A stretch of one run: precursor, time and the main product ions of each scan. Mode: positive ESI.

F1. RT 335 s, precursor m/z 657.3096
- 103.0376 | 2
- 169.0881 | 3
- 177.0165 | 2
- 187.0986 | 4
- 215.0253 | 2
- 222.9094 | 1
- 227.0890 | 6
- 228.0887 | 2
- 230.9550 | 3
- 245.1392 | 5
- 266.9066 | 2
- 267.1140 | 6
- 343.0799 | 3
- 354.8785 | 2
- 360.8459 | 1
- 360.9702 | 2
- 390.7880 | 3
- 404.9150 | 2
- 413.0657 | 2
- 413.1794 | 18
- 414.1957 | 5
- 431.2281 | 3
- 432.2164 | 2
- 454.2068 | 2
- 466.5329 | 2
- 537.0057 | 2
- 548.8459 | 2
- 588.9125 | 3
- 592.0693 | 2
- 611.2499 | 2
- 611.6060 | 2
- 612.8760 | 4
- 619.3231 | 2
- 637.8527 | 3
- 643.0983 | 2
- 657.3078 | 100

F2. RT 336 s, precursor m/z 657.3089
- 101.0547 | 2
- 129.0557 | 3
- 187.0976 | 4
- 209.0847 | 3
- 227.1054 | 2
- 232.9246 | 2
- 237.0351 | 2
- 245.1427 | 4
- 256.9590 | 2
- 267.1200 | 2
- 288.9250 | 2
- 325.0216 | 2
- 335.8673 | 2
- 337.0958 | 4
- 373.1752 | 2
- 412.1206 | 3
- 413.1757 | 23
- 414.0012 | 2
- 414.1789 | 7
- 452.7435 | 2
- 452.8635 | 2
- 452.9583 | 2
- 453.2026 | 6
- 454.2392 | 3
- 455.2133 | 2
- 494.7456 | 2
- 507.1682 | 2
- 549.9724 | 2
- 554.8614 | 2
- 569.9582 | 2
- 570.2551 | 2
- 599.2674 | 3
- 619.3183 | 4
- 619.9238 | 2
- 655.2061 | 2
- 657.3092 | 100

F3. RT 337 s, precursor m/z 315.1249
- 82.0283 | 13
- 83.0845 | 14
- 105.0323 | 12
- 149.0577 | 100
- 150.0676 | 7
- 151.0591 | 6
- 153.1264 | 9
- 179.0309 | 9
- 201.0487 | 9
- 207.0691 | 7
- 229.9206 | 8
- 240.9476 | 8
- 248.0681 | 7
- 248.9055 | 10
- 252.0128 | 5
- 265.1813 | 14
- 268.9071 | 12
- 269.0973 | 9
- 272.8887 | 9
- 274.8926 | 10
- 278.9239 | 9
- 284.9167 | 7
- 290.8814 | 10
- 295.1025 | 9
- 299.0218 | 9
- 308.9953 | 18
- 315.1295 | 10

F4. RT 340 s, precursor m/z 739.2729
- 215.0317 | 8
- 365.0626 | 11
- 367.1501 | 41
- 368.1540 | 10
- 380.0842 | 8
- 395.1100 | 100
- 396.1143 | 18

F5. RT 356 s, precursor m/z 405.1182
- 142.0786 | 2
- 177.0459 | 1
- 179.0621 | 2
- 187.0012 | 2
- 187.0366 | 1
- 228.0480 | 2
- 271.0136 | 2
- 289.0394 | 2
- 289.0650 | 2
- 290.7157 | 2
- 300.0580 | 2
- 305.1083 | 2
- 329.0605 | 2
- 332.0519 | 4
- 341.0579 | 2
- 344.0489 | 2
- 344.0837 | 1
- 345.2439 | 2
- 347.0757 | 14
- 348.0790 | 3
- 357.0661 | 5
- 360.9070 | 2
- 370.0004 | 2
- 374.0866 | 2
- 374.9292 | 2
- 375.0696 | 7
- 376.0654 | 4
- 377.0650 | 2
- 378.8343 | 2
- 378.9622 | 2
- 381.1034 | 2
- 385.1871 | 2
- 390.0934 | 4
- 391.0887 | 1
- 401.0239 | 1
- 405.1210 | 100

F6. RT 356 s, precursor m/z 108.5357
- 77.9973 | 25
- 86.9977 | 33
- 95.0104 | 26
- 96.0106 | 100

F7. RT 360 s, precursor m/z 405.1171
- 172.9772 | 25
- 181.0103 | 23
- 183.0061 | 20
- 193.0275 | 18
- 202.2435 | 32
- 228.9977 | 18
- 229.0368 | 25
- 239.8675 | 29
- 254.3040 | 27
- 263.0847 | 19
- 274.9858 | 29
- 275.0634 | 39
- 286.0040 | 22
- 325.0490 | 38
- 330.0671 | 31
- 331.1042 | 22
- 334.3173 | 29
- 337.0875 | 23
- 337.2060 | 18
- 346.9868 | 17
- 347.0811 | 61
- 348.1059 | 28
- 355.0742 | 28
- 357.0584 | 95
- 358.0728 | 26
- 372.0785 | 43
- 373.0964 | 57
- 374.0895 | 69
- 375.0671 | 100
- 376.0634 | 43
- 381.1815 | 35
- 387.1888 | 19
- 389.0840 | 18
- 389.1252 | 18
- 390.0971 | 21
- 403.1469 | 98

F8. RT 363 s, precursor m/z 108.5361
- 95.0131 | 87
- 99.0152 | 73
- 105.0228 | 100

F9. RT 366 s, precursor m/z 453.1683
- 98.9773 | 13
- 105.0332 | 11
- 118.9732 | 8
- 132.9867 | 8
- 140.0593 | 16
- 197.8919 | 4
- 198.9694 | 7
- 301.1209 | 12
- 310.9954 | 8
- 321.9788 | 7
- 330.8922 | 6
- 346.0420 | 11
- 360.0845 | 12
- 367.0063 | 7
- 372.8739 | 8
- 379.0054 | 8
- 381.2154 | 5
- 382.9896 | 8
- 399.2225 | 4
- 407.0361 | 13
- 411.1702 | 4
- 433.0013 | 12
- 437.4088 | 8
- 451.1623 | 8
- 453.1656 | 100

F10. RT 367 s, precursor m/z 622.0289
- 109.0299 | 3
- 126.0002 | 4
- 166.9772 | 3
- 170.0558 | 5
- 205.0118 | 3
- 230.9769 | 3
- 233.0820 | 4
- 243.9411 | 8
- 245.1013 | 4
- 245.9348 | 4
- 250.9592 | 3
- 269.9387 | 3
- 283.0160 | 7
- 289.9435 | 5
- 290.9269 | 3
- 300.0557 | 4
- 303.1438 | 7
- 313.0964 | 3
- 316.9185 | 4
- 337.1389 | 11
- 352.9491 | 4
- 365.8626 | 5
- 373.9720 | 3
- 399.1760 | 6
- 401.1393 | 3
- 413.9691 | 4
- 457.9800 | 5
- 462.8852 | 4
- 494.0033 | 4
- 500.8574 | 3
- 508.1440 | 5
- 513.9115 | 4
- 540.0078 | 11
- 540.9930 | 3
- 619.5917 | 4
- 622.0327 | 100

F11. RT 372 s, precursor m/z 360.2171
- 93.0664 | 13
- 105.0350 | 13
- 131.0710 | 12
- 132.0028 | 11
- 135.1204 | 21
- 136.1077 | 9
- 149.0664 | 5
- 153.1308 | 39
- 162.0294 | 9
- 163.0366 | 100
- 164.0345 | 11
- 165.0436 | 5
- 167.0205 | 12
- 175.0402 | 9
- 177.0691 | 11
- 198.0988 | 9
- 200.0385 | 7
- 213.0493 | 15
- 215.0547 | 21
- 237.0098 | 12
- 249.0830 | 9
- 270.9222 | 8
- 272.9865 | 10
- 284.0542 | 7
- 285.8977 | 12
- 289.0247 | 17
- 297.1464 | 11
- 298.1574 | 22
- 324.2414 | 6
- 336.9430 | 8
- 341.2558 | 18
- 358.1725 | 12
- 358.6555 | 12
- 360.2195 | 51

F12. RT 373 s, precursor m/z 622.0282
- 110.0341 | 3
- 192.9662 | 3
- 225.9050 | 3
- 226.9347 | 2
- 229.9350 | 4
- 241.9433 | 3
- 243.9424 | 5
- 245.9360 | 8
- 254.9223 | 2
- 269.9337 | 4
- 285.9583 | 3
- 287.9548 | 4
- 298.0156 | 4
- 311.9472 | 4
- 323.1634 | 3
- 333.9407 | 4
- 336.1030 | 3
- 337.1400 | 3
- 341.8658 | 3
- 386.7505 | 3
- 455.9752 | 13
- 477.9810 | 5
- 491.7139 | 3
- 492.8328 | 4
- 494.0118 | 4
- 507.1886 | 3
- 519.8850 | 4
- 539.9805 | 4
- 540.0162 | 12
- 558.0101 | 4
- 562.9246 | 3
- 569.1025 | 3
- 589.1346 | 5
- 603.0706 | 4
- 609.9047 | 3
- 622.0292 | 100

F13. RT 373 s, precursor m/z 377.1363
- 121.0114 | 14
- 123.0802 | 11
- 151.0200 | 13
- 153.1231 | 10
- 163.0363 | 12
- 164.0300 | 12
- 165.0553 | 10
- 168.9432 | 6
- 185.8955 | 12
- 213.0556 | 15
- 224.0071 | 30
- 225.0169 | 84
- 242.0241 | 10
- 243.0180 | 14
- 243.0284 | 18
- 243.0638 | 10
- 251.0705 | 7
- 299.0536 | 14
- 309.0443 | 8
- 311.8806 | 11
- 322.7516 | 13
- 333.0408 | 8
- 333.8755 | 12
- 347.0806 | 12
- 372.1894 | 6
- 375.0844 | 5
- 375.1086 | 9
- 375.3946 | 5
- 377.1414 | 100

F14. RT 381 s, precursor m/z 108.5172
- 77.9989 | 10
- 96.0070 | 32
- 97.5137 | 12
- 98.5121 | 100
- 100.1583 | 7

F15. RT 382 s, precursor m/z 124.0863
- 102.9672 | 9
- 108.9544 | 7
- 110.0365 | 9
- 116.9331 | 14
- 117.9591 | 14
- 124.0864 | 100

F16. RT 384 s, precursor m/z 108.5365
- 77.0064 | 50
- 82.9969 | 32
- 86.0054 | 44
- 87.0006 | 100
- 96.0043 | 15
- 99.0083 | 35
- 105.0117 | 33

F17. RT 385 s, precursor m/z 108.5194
- 88.0241 | 7
- 95.0123 | 10
- 97.0276 | 7
- 97.5141 | 18
- 98.5117 | 100

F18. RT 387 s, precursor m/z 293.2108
- 109.0988 | 6
- 120.0874 | 5
- 133.1027 | 7
- 135.0789 | 8
- 135.1125 | 5
- 151.1134 | 6
- 217.1500 | 5
- 257.1855 | 6
- 275.2020 | 100
- 276.2082 | 20
- 293.2127 | 76

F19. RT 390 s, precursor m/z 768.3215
- 83.1138 | 8
- 135.1136 | 8
- 153.1258 | 94
- 154.1123 | 14
- 154.1271 | 10
- 213.1567 | 8
- 218.9294 | 7
- 226.0463 | 9
- 323.1592 | 11
- 328.0572 | 11
- 340.9476 | 8
- 361.0869 | 9
- 371.0817 | 8
- 389.0816 | 27
- 390.0869 | 14
- 401.0897 | 9
- 412.2916 | 12
- 419.1297 | 100
- 420.1319 | 14
- 440.2914 | 14
- 464.7957 | 10
- 484.3479 | 8
- 504.1486 | 16
- 543.1822 | 9
- 553.3583 | 10
- 563.1588 | 16
- 564.1711 | 16
- 574.2497 | 9
- 581.1586 | 14
- 582.1667 | 9
- 603.8317 | 9
- 652.4365 | 9
- 729.0107 | 9
- 765.5126 | 44
- 766.5359 | 21
- 768.3233 | 63

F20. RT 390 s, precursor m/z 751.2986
- 135.0021 | 10
- 136.1056 | 12
- 151.0784 | 10
- 153.1268 | 100
- 154.1320 | 20
- 174.0262 | 8
- 178.9520 | 11
- 189.0621 | 11
- 245.1107 | 8
- 265.1369 | 8
- 355.1202 | 10
- 357.8931 | 9
- 363.1364 | 9
- 365.1331 | 15
- 370.9596 | 10
- 389.0815 | 11
- 401.1197 | 8
- 404.1156 | 7
- 419.1317 | 23
- 427.0784 | 8
- 468.0186 | 8
- 521.0801 | 7
- 540.3174 | 7
- 556.4468 | 10
- 558.9498 | 8
- 581.1639 | 8
- 598.1870 | 10
- 642.7371 | 7
- 659.2350 | 8
- 661.1172 | 7
- 682.6822 | 11
- 696.3574 | 8
- 702.1091 | 8
- 707.9241 | 13
- 722.7891 | 8
- 749.1846 | 10

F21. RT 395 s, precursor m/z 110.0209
- 77.9965 | 23
- 86.0058 | 27
- 87.0042 | 79
- 96.0095 | 100
- 97.0288 | 17
- 99.0108 | 36
- 100.0096 | 23

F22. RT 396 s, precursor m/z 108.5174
- 80.9911 | 36
- 87.0061 | 97
- 96.0082 | 100
- 97.0967 | 38
- 105.0140 | 67

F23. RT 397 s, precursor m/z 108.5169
- 87.0056 | 32
- 89.4853 | 7
- 89.5066 | 9
- 98.5122 | 100
- 99.9395 | 7
- 100.0755 | 5
- 106.5369 | 10

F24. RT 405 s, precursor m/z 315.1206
- 97.1012 | 9
- 105.0294 | 10
- 106.0290 | 7
- 133.1042 | 19
- 149.0591 | 100
- 150.0639 | 10
- 163.0299 | 6
- 194.0434 | 6
- 213.1435 | 12
- 225.2204 | 5
- 256.2652 | 8
- 258.9991 | 12
- 270.2896 | 8
- 271.1977 | 5
- 299.2507 | 12
- 303.0577 | 7
- 308.8859 | 5
- 313.1126 | 6
- 313.2354 | 8

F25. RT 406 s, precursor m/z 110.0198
- 77.9976 | 15
- 87.0048 | 63
- 96.0093 | 100
- 97.0066 | 17
- 98.0157 | 16
- 99.0032 | 10
- 99.0192 | 15
- 110.0209 | 7

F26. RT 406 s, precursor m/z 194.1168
- 129.0170 | 4
- 135.0470 | 27
- 152.9613 | 8
- 162.8992 | 5
- 167.9938 | 12
- 170.0419 | 16
- 170.9557 | 13
- 177.0269 | 7
- 194.1178 | 100

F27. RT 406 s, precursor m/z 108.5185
- 87.0046 | 29
- 96.0091 | 53
- 97.5173 | 23
- 98.5117 | 100

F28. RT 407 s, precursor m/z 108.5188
- 76.6968 | 6
- 78.0007 | 8
- 95.5160 | 11
- 96.0111 | 20
- 97.5138 | 46
- 98.5131 | 100

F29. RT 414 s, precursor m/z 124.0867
- 113.0087 | 12
- 124.0865 | 100

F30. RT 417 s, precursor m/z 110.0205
- 87.0040 | 98
- 95.0282 | 26
- 96.0077 | 100
- 97.0105 | 37
- 98.0146 | 19
- 100.0213 | 23
- 110.0189 | 39

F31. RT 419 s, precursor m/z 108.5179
- 78.0022 | 53
- 86.0061 | 17
- 87.0041 | 100
- 96.0096 | 53

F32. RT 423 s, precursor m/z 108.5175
- 87.0053 | 19
- 96.0074 | 13
- 97.5156 | 11
- 98.5122 | 100

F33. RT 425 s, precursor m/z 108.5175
- 77.9974 | 49
- 87.0014 | 69
- 96.0066 | 63
- 98.0135 | 100

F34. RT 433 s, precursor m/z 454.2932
- 97.9880 | 9
- 121.0332 | 12
- 161.0170 | 10
- 165.1261 | 10
- 186.9945 | 9
- 216.0547 | 10
- 242.8443 | 12
- 250.9432 | 10
- 282.2821 | 30
- 313.2255 | 12
- 313.2780 | 100
- 314.2727 | 7
- 317.0033 | 9
- 330.9220 | 7
- 332.1166 | 11
- 338.1353 | 9
- 349.1724 | 7
- 359.1534 | 7
- 364.9283 | 17
- 367.1859 | 19
- 371.8715 | 7
- 383.1302 | 10
- 388.1174 | 6
- 390.1945 | 17
- 393.2467 | 12
- 403.2071 | 7
- 411.1586 | 9
- 414.1428 | 12
- 427.0942 | 9
- 433.1402 | 8
- 435.2295 | 10
- 436.2783 | 38
- 436.3415 | 9
- 437.2783 | 12
- 443.1818 | 7
- 454.2973 | 86

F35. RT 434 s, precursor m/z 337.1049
- 89.0593 | 9
- 140.0727 | 5
- 169.0735 | 2
- 188.9636 | 2
- 210.9087 | 4
- 229.1555 | 3
- 249.1088 | 6
- 252.8529 | 2
- 257.1456 | 4
- 270.9097 | 4
- 278.9093 | 5
- 280.9983 | 4
- 292.9201 | 3
- 296.0747 | 2
- 310.1100 | 2
- 310.9377 | 4
- 313.1340 | 3
- 314.1380 | 3
- 335.2643 | 3
- 337.1014 | 100

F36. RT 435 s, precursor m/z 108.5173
- 87.0045 | 100
- 88.0069 | 25
- 96.0054 | 28
- 100.1121 | 10

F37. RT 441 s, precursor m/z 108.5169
- 87.0037 | 32
- 96.0087 | 100
- 96.1343 | 38
- 97.0110 | 30
- 98.0157 | 43

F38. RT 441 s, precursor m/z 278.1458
- 115.9563 | 6
- 116.9733 | 6
- 121.1029 | 8
- 130.0670 | 6
- 130.8870 | 5
- 131.0035 | 26
- 147.0272 | 12
- 149.0159 | 13
- 156.0388 | 28
- 160.1130 | 5
- 176.9423 | 10
- 189.0048 | 7
- 191.0153 | 5
- 192.1336 | 12
- 220.1348 | 12
- 221.1186 | 9
- 229.9542 | 6
- 234.9299 | 6
- 235.0487 | 5
- 237.9750 | 8
- 244.7379 | 12
- 278.1464 | 100

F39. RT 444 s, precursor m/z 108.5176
- 87.0029 | 66
- 94.0117 | 29
- 96.0071 | 100
- 98.0127 | 26

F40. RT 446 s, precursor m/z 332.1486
- 105.0311 | 5
- 148.8989 | 11
- 149.0583 | 100
- 149.0832 | 13
- 161.9728 | 10
- 203.0206 | 11
- 224.9578 | 14
- 232.9672 | 6
- 235.0714 | 7
- 249.9240 | 11
- 270.9317 | 10
- 292.9691 | 8
- 299.0017 | 11
- 306.8865 | 14
- 311.6604 | 20
- 330.3796 | 9

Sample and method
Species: Citrus sinensis
Instrument: maXis 4G
Study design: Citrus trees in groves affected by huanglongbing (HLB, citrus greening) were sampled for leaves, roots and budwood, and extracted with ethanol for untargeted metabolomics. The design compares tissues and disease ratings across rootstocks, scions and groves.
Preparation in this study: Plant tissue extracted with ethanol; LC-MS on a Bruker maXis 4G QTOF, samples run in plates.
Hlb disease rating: 4
Material: Budwood
Health: Sick
Genotype: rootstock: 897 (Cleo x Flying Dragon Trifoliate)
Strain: Ruby Red
Title: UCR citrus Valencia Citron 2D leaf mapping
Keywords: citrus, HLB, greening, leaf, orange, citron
